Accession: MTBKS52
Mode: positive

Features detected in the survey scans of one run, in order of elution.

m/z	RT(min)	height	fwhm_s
639.137	14.76	2.8e1	3
540.545	14.76	2.1e1	8
243.885	14.77	5.3e1	5
968.550	14.77	2.1e1	10
616.591	14.77	1.8e1	4
165.987	14.77	1.8e1	5
115.968	14.77	3.4e1	3
566.564	14.77	2.5e1	7
767.457	14.77	2.3e1	7
142.992	14.77	2.1e1	10
506.476	14.78	2.2e1	12
482.478	14.78	2.0e1	12
687.151	14.79	2.7e1	5
641.139	14.79	2.2e1	4
609.204	14.79	2.0e1	3
643.139	14.79	1.8e1	2
632.608	14.79	1.6e1	4
521.485	14.79	1.6e1	4
270.595	14.79	1.6e1	5
873.517	14.80	7.1e1	5
576.555	14.80	2.4e1	7
550.529	14.80	2.3e1	7
568.584	14.80	2.0e1	6
689.479	14.80	1.8e1	4
596.607	14.80	1.6e1	7
457.236	14.80	1.6e1	4
873.532	14.81	6.8e1	4
624.635	14.81	1.9e1	3
562.542	14.81	1.9e1	13
606.600	14.81	1.8e1	10
141.984	14.82	5.7e1	8
536.515	14.82	2.4e1	3
292.116	14.82	1.6e1	6
304.973	14.82	4.2e1	9
1025.483	14.82	3.4e1	6
300.975	14.82	1.9e1	3
582.237	14.83	3.1e1	7
544.203	14.83	2.9e1	5
580.584	14.83	2.9e1	12
578.565	14.83	2.5e1	5
354.177	14.83	2.3e1	3
523.495	14.83	1.6e1	5
682.145	14.84	2.3e1	5
553.547	14.84	1.7e1	8
352.183	14.85	5.4e1	3
182.963	14.85	4.6e1	6
223.989	14.85	3.2e1	10
513.246	14.85	2.2e1	6
538.529	14.85	2.2e1	4
315.282	14.86	2.7e1	6
344.003	14.86	2.0e1	5
582.597	14.86	2.0e1	6
468.281	14.87	3.8e1	10
538.205	14.87	2.4e1	10
337.275	14.87	1.9e1	5
1047.474	14.87	1.8e1	8
687.138	14.88	3.9e1	6
618.594	14.88	2.5e1	7
522.503	14.88	2.2e1	3
518.481	14.88	2.0e1	5
143.961	14.88	6.5e1	17
165.988	14.88	2.5e1	4
241.885	14.88	2.4e1	12
684.156	14.88	2.3e1	5
639.139	14.88	2.1e1	6
545.210	14.88	2.1e1	7
969.568	14.89	5.8e1	14
304.977	14.89	4.6e1	21
513.232	14.89	2.4e1	4
609.186	14.89	2.0e1	12
644.602	14.89	2.0e1	6
521.495	14.89	1.6e1	6
141.987	14.90	6.5e1	6
291.616	14.90	3.5e1	16
715.213	14.90	2.6e1	4
450.278	14.90	2.4e1	5
537.520	14.90	1.6e1	12
562.533	14.91	2.5e1	7
578.559	14.91	2.4e1	3
142.992	14.91	2.4e1	3
576.548	14.91	2.4e1	9
582.609	14.91	1.9e1	5
689.138	14.91	1.9e1	15
683.161	14.91	1.9e1	7
243.888	14.92	7.3e1	11
520.492	14.92	3.5e1	15
540.205	14.92	3.3e1	3
687.149	14.92	2.8e1	7
522.507	14.92	2.7e1	5
534.503	14.92	2.6e1	10
616.589	14.92	1.9e1	10
648.638	14.92	1.8e1	4
691.473	14.92	1.8e1	3
991.552	14.93	5.9e1	18
608.616	14.93	2.3e1	10
494.475	14.93	2.2e1	6
676.685	14.93	1.6e1	9
141.959	14.93	3.6e1	5
544.214	14.93	3.0e1	3
536.525	14.93	2.8e1	3
608.609	14.93	2.7e1	4
643.136	14.93	1.8e1	4
186.982	14.94	4.5e1	22
1025.510	14.94	3.6e1	4
767.460	14.94	2.8e1	7
465.268	14.95	6.5e1	4
580.208	14.95	4.3e1	18
284.917	14.95	3.2e1	3
641.131	14.95	3.1e1	13
546.504	14.95	2.4e1	6
688.130	14.95	2.0e1	5
337.326	14.96	4.2e1	5
113.968	14.96	2.3e1	10
602.569	14.96	1.9e1	6
319.299	14.96	1.9e1	8
212.200	14.96	1.8e1	6
145.956	14.97	3.4e1	15
970.584	14.97	3.1e1	4
395.364	14.97	2.8e1	5
634.631	14.97	2.4e1	5
1013.552	14.97	2.3e1	8
228.192	14.97	2.1e1	6
1023.509	14.97	1.9e1	3
245.886	14.98	3.4e1	7
291.617	14.98	3.3e1	11
239.239	14.98	3.2e1	15
622.620	14.98	3.1e1	7
578.579	14.98	2.5e1	4
399.396	14.98	2.3e1	6
647.452	14.98	2.2e1	7
286.911	14.98	1.7e1	6
521.491	14.98	1.7e1	3
335.168	14.98	6.3e1	4
542.204	14.98	5.3e1	6
529.254	14.98	5.3e1	27
334.168	14.98	2.5e1	3
282.279	14.99	7.2e1	9
510.509	14.99	3.5e1	6
606.595	14.99	2.7e1	6
270.079	14.99	2.7e1	3
486.286	14.99	2.1e1	5
639.160	14.99	1.9e1	8
338.336	14.99	1.6e1	5
544.208	15.00	2.8e1	6
526.534	15.00	2.5e1	12
512.524	15.00	2.5e1	9
554.566	15.00	2.5e1	15
482.478	15.00	2.4e1	7
508.483	15.01	3.6e1	6
534.495	15.01	3.0e1	4
532.492	15.01	2.9e1	5
552.550	15.01	2.8e1	15
618.597	15.01	2.5e1	5
735.463	15.02	5.5e1	4
709.122	15.02	2.0e1	11
652.670	15.02	1.7e1	6
662.655	15.03	1.8e1	5
624.647	15.03	1.6e1	5
603.412	15.04	3.2e1	7
465.262	15.04	3.1e1	7
650.660	15.04	2.0e1	5
658.632	15.04	2.0e1	10
574.526	15.04	1.9e1	4
588.540	15.04	1.7e1	4
598.471	15.04	4.0e1	4
536.523	15.04	3.4e1	6
546.494	15.04	2.6e1	8
538.204	15.04	2.4e1	4
543.210	15.05	5.9e1	5
552.561	15.05	3.7e1	4
562.535	15.05	3.4e1	8
622.634	15.05	2.6e1	11
468.277	15.05	2.1e1	4
522.504	15.06	3.6e1	6
580.591	15.06	3.5e1	11
284.914	15.07	3.8e1	5
580.580	15.07	3.4e1	7
564.545	15.07	3.3e1	11
540.554	15.07	3.0e1	10
616.578	15.07	2.6e1	5
590.577	15.07	2.2e1	5
551.534	15.07	1.9e1	5
553.551	15.07	1.7e1	7
113.966	15.08	2.9e1	6
648.647	15.08	2.3e1	10
494.811	15.08	2.0e1	9
687.135	15.08	1.9e1	4
767.459	15.08	1.8e1	8
583.601	15.08	1.8e1	3
510.503	15.09	3.3e1	6
535.505	15.09	2.3e1	6
525.524	15.09	2.2e1	6
300.977	15.09	2.1e1	7
715.196	15.09	2.0e1	5
1013.543	15.09	1.6e1	8
566.571	15.09	3.6e1	14
532.481	15.09	3.1e1	3
634.637	15.09	3.1e1	6
304.974	15.09	2.2e1	5
484.486	15.09	2.0e1	13
